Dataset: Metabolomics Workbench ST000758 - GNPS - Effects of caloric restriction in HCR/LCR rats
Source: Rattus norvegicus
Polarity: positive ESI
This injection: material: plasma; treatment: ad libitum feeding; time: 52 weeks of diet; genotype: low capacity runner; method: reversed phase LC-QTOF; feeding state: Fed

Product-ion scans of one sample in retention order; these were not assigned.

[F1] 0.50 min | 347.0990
| m/z | rel. int. |
|---|---|
| 120.9666 | 100 |
| 229.1670 | 2 |
| 269.1917 | 2 |
| 287.0767 | 83 |
| 311.1989 | 2 |
| 329.2142 | 4 |
| 347.1004 | 35 |

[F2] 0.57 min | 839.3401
| m/z | rel. int. |
|---|---|
| 425.1366 | 31 |
| 453.1671 | 100 |
| 839.3400 | 11 |

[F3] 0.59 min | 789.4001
| m/z | rel. int. |
|---|---|
| 375.2104 | 4 |
| 437.1939 | 12 |
| 453.1672 | 100 |
| 455.1712 | 3 |
| 789.3988 | 12 |

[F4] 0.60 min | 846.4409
| m/z | rel. int. |
|---|---|
| 119.0853 | 12 |
| 135.0801 | 4 |
| 281.1380 | 9 |
| 295.1164 | 2 |
| 397.2003 | 2 |
| 415.2105 | 100 |
| 432.2371 | 41 |
| 846.4411 | 16 |

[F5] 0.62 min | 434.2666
| m/z | rel. int. |
|---|---|
| 119.0854 | 52 |
| 120.0887 | 36 |
| 121.0917 | 10 |
| 135.0803 | 19 |
| 136.0832 | 14 |
| 137.0863 | 5 |
| 282.1413 | 7 |
| 283.1423 | 11 |
| 416.2149 | 5 |
| 417.2174 | 100 |

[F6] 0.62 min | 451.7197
| m/z | rel. int. |
|---|---|
| 134.0745 | 5 |
| 416.3198 | 26 |
| 416.3380 | 39 |
| 434.1473 | 100 |
| 434.1693 | 40 |
| 434.3364 | 71 |

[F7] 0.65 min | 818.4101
| m/z | rel. int. |
|---|---|
| 119.0859 | 10 |
| 135.0795 | 3 |
| 281.1374 | 6 |
| 387.1802 | 21 |
| 404.2050 | 13 |
| 415.2108 | 100 |
| 432.2365 | 53 |
| 818.4152 | 19 |

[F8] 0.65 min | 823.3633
| m/z | rel. int. |
|---|---|
| 409.1587 | 15 |
| 437.1919 | 100 |
| 453.1661 | 8 |
| 823.3674 | 29 |

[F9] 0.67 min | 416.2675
| m/z | rel. int. |
|---|---|
| 91.0551 | 3 |
| 119.0855 | 100 |
| 120.0887 | 60 |
| 133.0639 | 2 |
| 135.0797 | 8 |
| 136.0833 | 4 |
| 282.1415 | 2 |

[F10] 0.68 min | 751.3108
| m/z | rel. int. |
|---|---|
| 337.1066 | 7 |
| 415.2106 | 6 |
| 416.2135 | 7 |
| 432.2353 | 4 |
| 433.2398 | 4 |
| 437.1920 | 100 |
| 453.1652 | 12 |
| 454.1716 | 14 |
| 455.1689 | 31 |
| 751.3094 | 9 |

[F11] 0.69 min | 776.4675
| m/z | rel. int. |
|---|---|
| 119.0851 | 11 |
| 135.0797 | 3 |
| 281.1370 | 6 |
| 415.2105 | 100 |
| 432.2369 | 47 |
| 453.1678 | 3 |
| 454.1687 | 3 |
| 455.1678 | 4 |
| 456.1716 | 3 |
| 776.4655 | 5 |

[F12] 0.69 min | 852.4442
| m/z | rel. int. |
|---|---|
| 437.1932 | 100 |
| 438.1972 | 98 |

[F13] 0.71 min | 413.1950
| m/z | rel. int. |
|---|---|
| 105.0681 | 4 |
| 111.0474 | 4 |
| 119.0845 | 23 |
| 129.0545 | 19 |
| 133.0643 | 91 |
| 172.0846 | 7 |
| 279.1249 | 45 |
| 360.2855 | 17 |
| 396.3082 | 21 |
| 413.1944 | 100 |

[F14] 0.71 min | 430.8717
| m/z | rel. int. |
|---|---|
| 107.0842 | 8 |
| 119.0848 | 30 |
| 133.0651 | 100 |
| 135.0780 | 14 |
| 279.1199 | 10 |
| 280.1217 | 22 |
| 297.1298 | 53 |
| 395.2924 | 24 |
| 413.3173 | 9 |
| 414.1965 | 39 |

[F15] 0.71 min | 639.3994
| m/z | rel. int. |
|---|---|
| 224.1657 | 16 |
| 225.1958 | 57 |
| 319.2217 | 23 |
| 325.1967 | 8 |
| 325.2090 | 13 |
| 343.2224 | 100 |
| 415.2146 | 11 |
| 437.2062 | 7 |
| 535.1561 | 7 |
| 603.4268 | 14 |

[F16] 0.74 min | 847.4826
| m/z | rel. int. |
|---|---|
| 119.0857 | 15 |
| 120.0889 | 4 |
| 135.0803 | 4 |
| 281.1381 | 8 |
| 282.1414 | 4 |
| 415.2114 | 100 |
| 416.2157 | 96 |
| 432.2377 | 38 |
| 433.2415 | 38 |

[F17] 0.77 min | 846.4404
| m/z | rel. int. |
|---|---|
| 119.0855 | 10 |
| 135.0801 | 3 |
| 281.1388 | 7 |
| 415.2113 | 100 |
| 432.2383 | 28 |
| 846.4431 | 11 |

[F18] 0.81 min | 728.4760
| m/z | rel. int. |
|---|---|
| 119.0855 | 15 |
| 135.0804 | 3 |
| 281.1377 | 7 |
| 295.1098 | 4 |
| 397.1915 | 3 |
| 407.1353 | 3 |
| 415.2094 | 100 |
| 416.2172 | 6 |
| 417.2155 | 4 |
| 432.2359 | 23 |

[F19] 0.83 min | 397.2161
| m/z | rel. int. |
|---|---|
| 95.0474 | 4 |
| 117.0701 | 4 |
| 119.0858 | 100 |
| 133.0623 | 10 |
| 135.0785 | 3 |
| 145.1018 | 5 |
| 149.0208 | 3 |
| 207.1042 | 4 |
| 263.1271 | 9 |
| 380.2190 | 6 |

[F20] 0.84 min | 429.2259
| m/z | rel. int. |
|---|---|
| 119.0847 | 38 |
| 133.1005 | 32 |
| 135.0732 | 7 |
| 227.0452 | 8 |
| 313.1166 | 35 |
| 313.1330 | 15 |
| 367.2323 | 10 |
| 369.1822 | 56 |
| 383.3323 | 17 |
| 429.2297 | 100 |

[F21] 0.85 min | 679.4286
| m/z | rel. int. |
|---|---|
| 341.1776 | 63 |
| 359.1934 | 99 |
| 377.1987 | 10 |
| 437.1886 | 7 |
| 453.1628 | 36 |
| 619.1526 | 6 |
| 619.2439 | 11 |
| 661.3929 | 8 |
| 661.4166 | 15 |
| 679.4208 | 100 |

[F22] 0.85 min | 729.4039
| m/z | rel. int. |
|---|---|
| 407.1428 | 24 |
| 408.1903 | 35 |
| 409.1710 | 100 |
| 415.2097 | 80 |
| 416.2199 | 75 |
| 433.2328 | 24 |
| 437.1881 | 28 |
| 453.1629 | 36 |
| 711.4225 | 26 |
| 729.4037 | 42 |

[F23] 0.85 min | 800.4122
| m/z | rel. int. |
|---|---|
| 119.0840 | 9 |
| 281.1380 | 7 |
| 313.1208 | 11 |
| 369.1823 | 50 |
| 386.2094 | 27 |
| 415.2104 | 100 |
| 432.2357 | 23 |
| 453.1679 | 6 |
| 454.1693 | 9 |
| 800.4092 | 22 |

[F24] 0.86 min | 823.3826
| m/z | rel. int. |
|---|---|
| 408.1873 | 8 |
| 409.1721 | 35 |
| 409.2581 | 5 |
| 437.1930 | 100 |
| 438.1975 | 8 |
| 439.1980 | 5 |
| 453.1686 | 31 |
| 454.1699 | 20 |
| 455.1682 | 40 |
| 823.3772 | 58 |

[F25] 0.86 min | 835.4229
| m/z | rel. int. |
|---|---|
| 287.1463 | 2 |
| 421.1625 | 2 |
| 421.2163 | 100 |
| 437.1925 | 50 |
| 453.1689 | 6 |
| 775.4019 | 4 |
| 775.4531 | 2 |
| 835.4148 | 58 |

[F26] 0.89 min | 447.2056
| m/z | rel. int. |
|---|---|
| 119.0833 | 12 |
| 133.1000 | 7 |
| 134.1038 | 7 |
| 165.0283 | 6 |
| 353.1853 | 16 |
| 365.1405 | 6 |
| 391.1427 | 9 |
| 430.2094 | 7 |
| 430.2308 | 52 |
| 447.2036 | 100 |

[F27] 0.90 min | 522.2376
| m/z | rel. int. |
|---|---|
| 260.9922 | 6 |
| 337.0239 | 11 |
| 393.0867 | 41 |
| 449.1488 | 100 |
| 505.2105 | 6 |
| 522.2371 | 12 |

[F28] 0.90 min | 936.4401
| m/z | rel. int. |
|---|---|
| 119.0852 | 7 |
| 135.0806 | 2 |
| 281.1385 | 6 |
| 393.0866 | 6 |
| 415.2104 | 100 |
| 432.2365 | 25 |
| 449.1472 | 49 |
| 505.2119 | 7 |
| 522.2376 | 18 |
| 936.4404 | 46 |

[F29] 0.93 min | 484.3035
| m/z | rel. int. |
|---|---|
| 88.0764 | 1 |
| 88.1143 | 40 |
| 89.0637 | 1 |
| 100.1134 | 5 |
| 231.0766 | 1 |
| 467.1461 | 1 |
| 467.3550 | 4 |
| 484.3064 | 100 |

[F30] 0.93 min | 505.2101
| m/z | rel. int. |
|---|---|
| 109.0728 | 3 |
| 119.0856 | 4 |
| 337.0230 | 47 |
| 341.1758 | 4 |
| 385.1907 | 6 |
| 393.0852 | 100 |
| 416.2080 | 10 |
| 449.1505 | 78 |
| 488.2627 | 7 |
| 505.2147 | 17 |

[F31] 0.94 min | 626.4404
| m/z | rel. int. |
|---|---|
| 79.0622 | 3 |
| 230.2483 | 100 |
| 355.0871 | 4 |
| 482.1802 | 3 |
| 506.2641 | 4 |
| 544.1774 | 3 |
| 566.2715 | 10 |
| 591.4676 | 4 |
| 608.4252 | 3 |
| 626.4445 | 50 |

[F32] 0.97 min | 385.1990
| m/z | rel. int. |
|---|---|
| 119.0833 | 5 |
| 133.0645 | 100 |
| 235.1355 | 3 |
| 251.1270 | 37 |
| 280.9824 | 2 |
| 350.3126 | 2 |
| 367.1891 | 5 |
| 367.2216 | 2 |

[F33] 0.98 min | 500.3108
| m/z | rel. int. |
|---|---|
| 60.0840 | 3 |
| 86.0978 | 11 |
| 102.1216 | 7 |
| 102.1303 | 49 |
| 104.1089 | 12 |
| 393.2423 | 10 |
| 447.2787 | 10 |
| 483.2524 | 21 |
| 483.3418 | 5 |
| 500.3045 | 100 |

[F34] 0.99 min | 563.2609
| m/z | rel. int. |
|---|---|
| 59.0631 | 11 |
| 291.2168 | 1 |
| 503.1039 | 1 |
| 503.1186 | 2 |
| 503.2100 | 1 |
| 503.2395 | 1 |
| 531.3588 | 1 |
| 563.2668 | 100 |

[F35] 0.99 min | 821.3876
| m/z | rel. int. |
|---|---|
| 407.1842 | 78 |
| 407.2985 | 12 |
| 423.1591 | 20 |
| 437.1483 | 17 |
| 437.1962 | 97 |
| 449.1510 | 15 |
| 450.1548 | 10 |
| 453.1667 | 100 |
| 479.2388 | 17 |
| 821.3771 | 75 |

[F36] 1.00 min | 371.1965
| m/z | rel. int. |
|---|---|
| 59.0626 | 36 |
| 157.0998 | 8 |
| 159.1170 | 6 |
| 175.0149 | 45 |
| 185.1324 | 13 |
| 229.0632 | 7 |
| 259.0755 | 15 |
| 268.2631 | 25 |
| 315.1386 | 100 |
| 353.2444 | 20 |

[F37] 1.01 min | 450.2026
| m/z | rel. int. |
|---|---|
| 119.0852 | 36 |
| 135.0774 | 5 |
| 260.9905 | 8 |
| 337.0233 | 17 |
| 338.0265 | 17 |
| 393.0895 | 15 |
| 394.0883 | 39 |
| 397.3146 | 4 |
| 433.1743 | 100 |
| 450.2079 | 22 |

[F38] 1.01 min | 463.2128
| m/z | rel. int. |
|---|---|
| 59.0617 | 10 |
| 167.0327 | 7 |
| 325.1992 | 12 |
| 341.1966 | 10 |
| 381.0924 | 8 |
| 403.2216 | 13 |
| 428.2323 | 11 |
| 445.3385 | 11 |
| 446.1237 | 25 |
| 463.2104 | 100 |

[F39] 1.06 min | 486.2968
| m/z | rel. int. |
|---|---|
| 88.1135 | 25 |
| 119.0849 | 7 |
| 133.0581 | 5 |
| 173.1307 | 7 |
| 451.1767 | 4 |
| 469.2274 | 5 |
| 469.2455 | 4 |
| 469.2638 | 23 |
| 469.3705 | 4 |
| 486.3004 | 100 |

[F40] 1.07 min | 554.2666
| m/z | rel. int. |
|---|---|
| 195.0421 | 8 |
| 313.1179 | 3 |
| 369.0509 | 5 |
| 425.1116 | 47 |
| 481.1747 | 100 |
| 537.1882 | 3 |
| 537.2464 | 4 |
| 554.2682 | 11 |

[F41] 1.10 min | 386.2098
| m/z | rel. int. |
|---|---|
| 57.0722 | 5 |
| 159.0798 | 12 |
| 173.1313 | 7 |
| 187.1105 | 5 |
| 201.1263 | 6 |
| 215.1420 | 38 |
| 219.1359 | 10 |
| 313.1192 | 100 |
| 369.1813 | 28 |
| 386.2086 | 41 |

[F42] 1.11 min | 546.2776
| m/z | rel. int. |
|---|---|
| 124.9980 | 10 |
| 184.0730 | 100 |
| 185.0780 | 41 |
| 186.0793 | 26 |
| 269.2237 | 11 |
| 361.2733 | 31 |
| 374.2776 | 16 |
| 528.2781 | 29 |
| 528.3468 | 9 |
| 546.2759 | 64 |

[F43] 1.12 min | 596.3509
| m/z | rel. int. |
|---|---|
| 184.0720 | 34 |
| 237.0495 | 15 |
| 317.1171 | 14 |
| 481.1731 | 14 |
| 495.3133 | 9 |
| 523.1706 | 18 |
| 523.1910 | 13 |
| 540.1054 | 11 |
| 579.2827 | 10 |
| 596.3514 | 100 |

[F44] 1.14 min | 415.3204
| m/z | rel. int. |
|---|---|
| 119.0850 | 68 |
| 133.0650 | 8 |
| 135.0803 | 16 |
| 207.0993 | 7 |
| 208.1058 | 7 |
| 263.1274 | 18 |
| 264.1302 | 20 |
| 397.3072 | 6 |
| 398.2042 | 100 |
| 415.3155 | 17 |

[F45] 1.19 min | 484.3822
| m/z | rel. int. |
|---|---|
| 88.1111 | 8 |
| 89.0618 | 5 |
| 133.0858 | 10 |
| 184.0768 | 19 |
| 185.0749 | 17 |
| 186.0790 | 13 |
| 327.2012 | 15 |
| 467.1481 | 6 |
| 467.3578 | 42 |
| 484.3814 | 100 |

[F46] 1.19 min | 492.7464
| m/z | rel. int. |
|---|---|
| 184.0722 | 31 |
| 251.0453 | 17 |
| 307.1129 | 42 |
| 363.1686 | 100 |
| 363.2079 | 7 |
| 419.2356 | 50 |
| 439.2987 | 8 |
| 474.3013 | 8 |
| 475.3021 | 63 |
| 475.3300 | 6 |

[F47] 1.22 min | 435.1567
| m/z | rel. int. |
|---|---|
| 256.9693 | 6 |
| 378.1047 | 5 |
| 417.2624 | 12 |
| 418.3269 | 9 |
| 435.1536 | 100 |

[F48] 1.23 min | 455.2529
| m/z | rel. int. |
|---|---|
| 59.0628 | 60 |
| 104.1033 | 5 |
| 119.0851 | 6 |
| 184.0757 | 18 |
| 384.3171 | 15 |
| 395.1512 | 8 |
| 438.2616 | 8 |
| 438.3650 | 8 |
| 455.2523 | 100 |

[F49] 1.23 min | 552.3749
| m/z | rel. int. |
|---|---|
| 104.1082 | 5 |
| 184.0723 | 18 |
| 274.2744 | 6 |
| 476.3098 | 8 |
| 494.3225 | 100 |
| 522.7820 | 3 |
| 535.2654 | 4 |
| 552.3737 | 11 |

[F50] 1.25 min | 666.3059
| m/z | rel. int. |
|---|---|
| 104.1083 | 4 |
| 184.0723 | 5 |
| 367.1943 | 15 |
| 487.2008 | 3 |
| 503.1818 | 5 |
| 520.3398 | 20 |
| 547.2112 | 2 |
| 550.2554 | 11 |
| 606.2875 | 30 |
| 666.3044 | 100 |

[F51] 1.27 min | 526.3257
| m/z | rel. int. |
|---|---|
| 104.1063 | 11 |
| 161.0203 | 6 |
| 161.1338 | 7 |
| 184.0709 | 6 |
| 327.2030 | 11 |
| 337.2698 | 18 |
| 385.2761 | 86 |
| 467.2724 | 100 |
| 496.7730 | 10 |
| 508.2841 | 16 |

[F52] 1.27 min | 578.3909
| m/z | rel. int. |
|---|---|
| 184.0719 | 14 |
| 451.1620 | 2 |
| 502.3275 | 5 |
| 520.3383 | 100 |
| 578.3898 | 11 |

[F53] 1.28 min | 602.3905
| m/z | rel. int. |
|---|---|
| 104.1064 | 4 |
| 184.0732 | 13 |
| 526.3268 | 6 |
| 544.3378 | 100 |
| 602.3879 | 8 |

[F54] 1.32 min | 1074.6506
| m/z | rel. int. |
|---|---|
| 483.2467 | 1 |
| 520.3429 | 5 |
| 542.3224 | 2 |
| 544.3362 | 4 |
| 566.3236 | 1 |
| 1039.6671 | 2 |
| 1061.6372 | 1 |
| 1061.6780 | 2 |
| 1063.6729 | 10 |
| 1074.6580 | 100 |

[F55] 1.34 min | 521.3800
| m/z | rel. int. |
|---|---|
| 86.0976 | 6 |
| 104.1082 | 28 |
| 105.1110 | 9 |
| 125.0001 | 9 |
| 184.0733 | 100 |
| 185.0763 | 39 |
| 338.2769 | 6 |
| 444.2583 | 3 |
| 503.3319 | 64 |
| 519.6731 | 7 |

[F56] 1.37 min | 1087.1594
| m/z | rel. int. |
|---|---|
| 520.3412 | 3 |
| 526.3331 | 3 |
| 542.3241 | 5 |
| 543.3216 | 3 |
| 544.3363 | 33 |
| 566.3232 | 3 |
| 567.3134 | 4 |
| 568.3415 | 6 |
| 1063.6775 | 3 |
| 1087.1554 | 100 |

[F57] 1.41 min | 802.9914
| m/z | rel. int. |
|---|---|
| 104.1074 | 6 |
| 184.0720 | 9 |
| 483.2476 | 10 |
| 507.2527 | 6 |
| 520.3386 | 34 |
| 542.3217 | 47 |
| 543.3270 | 7 |
| 544.3387 | 27 |
| 566.3150 | 26 |
| 802.9871 | 100 |

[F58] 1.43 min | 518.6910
| m/z | rel. int. |
|---|---|
| 86.0971 | 3 |
| 146.9816 | 26 |
| 313.2741 | 41 |
| 459.2482 | 100 |
| 516.6619 | 2 |

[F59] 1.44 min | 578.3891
| m/z | rel. int. |
|---|---|
| 104.1078 | 3 |
| 184.0725 | 11 |
| 395.1006 | 3 |
| 451.1648 | 8 |
| 459.2466 | 6 |
| 502.3292 | 6 |
| 518.3214 | 27 |
| 520.3395 | 100 |
| 561.2745 | 8 |
| 578.3878 | 9 |

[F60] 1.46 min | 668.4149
| m/z | rel. int. |
|---|---|
| 184.0728 | 31 |
| 369.2066 | 3 |
| 496.3373 | 2 |
| 552.2798 | 2 |
| 608.3003 | 5 |
| 632.3902 | 53 |
| 633.3901 | 9 |
| 650.4056 | 12 |
| 651.4091 | 3 |
| 668.4169 | 100 |
